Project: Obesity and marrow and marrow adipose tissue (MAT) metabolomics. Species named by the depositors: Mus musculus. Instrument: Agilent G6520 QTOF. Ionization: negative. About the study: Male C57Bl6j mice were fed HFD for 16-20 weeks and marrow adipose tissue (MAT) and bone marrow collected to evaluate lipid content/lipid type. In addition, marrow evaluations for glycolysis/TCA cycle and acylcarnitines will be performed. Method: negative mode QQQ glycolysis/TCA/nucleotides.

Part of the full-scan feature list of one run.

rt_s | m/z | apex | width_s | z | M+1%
110 | 456.2 | 4.2e2 | 41 | - | -
110 | 819.4 | 4.0e2 | 9 | - | -
110 | 654.3 | 3.8e2 | 31 | - | -
110 | 764.3 | 3.4e2 | 6 | - | -
110 | 480.2 | 3.4e2 | 16 | - | -
110 | 779.4 | 3.3e2 | 15 | - | -
110 | 708.3 | 3.0e2 | 7 | - | -
111 | 449.2 | 9.5e2 | 20 | - | -
111 | 113.1 | 9.2e2 | 17 | - | -
111 | 391.2 | 9.1e2 | 11 | - | -
111 | 118.9 | 8.3e2 | 11 | - | -
111 | 502.3 | 7.1e2 | 6 | - | -
111 | 542.3 | 6.5e2 | 38 | - | -
111 | 359.1 | 5.5e2 | 11 | - | -
111 | 526.2 | 5.4e2 | 45 | - | -
111 | 325.2 | 5.0e2 | 10 | - | -
111 | 273.1 | 4.6e2 | 19 | - | -
111 | 546.3 | 4.2e2 | 7 | - | -
111 | 550.3 | 3.9e2 | 21 | - | -
111 | 536.3 | 3.9e2 | 16 | - | -
111 | 319.1 | 3.8e2 | 16 | - | -
111 | 606.3 | 3.7e2 | 20 | - | -
112 | 241.2 | 4.7e2 | 9 | - | -
112 | 243.1 | 4.2e2 | 12 | - | -
112 | 327.2 | 3.7e2 | 14 | - | -
112 | 718.3 | 3.4e2 | 15 | - | -
113 | 277.1 | 5.8e2 | 12 | - | -
113 | 596.3 | 4.8e2 | 15 | - | -
113 | 323.1 | 3.5e2 | 9 | - | -
114 | 116.1 | 9.1e2 | 18 | - | -
114 | 444.2 | 9.1e2 | 9 | - | -
114 | 227.2 | 7.8e2 | 11 | - | -
114 | 253.2 | 6.7e2 | 14 | - | -
114 | 490.3 | 5.8e2 | 8 | - | -
114 | 303.2 | 3.7e2 | 10 | - | -
114 | 478.2 | 3.4e2 | 10 | - | -
115 | 347.2 | 6.6e2 | 12 | - | -
115 | 112.1 | 6.1e2 | 23 | - | -
115 | 540.3 | 5.3e2 | 34 | - | -
115 | 195.1 | 4.1e2 | 24 | - | -
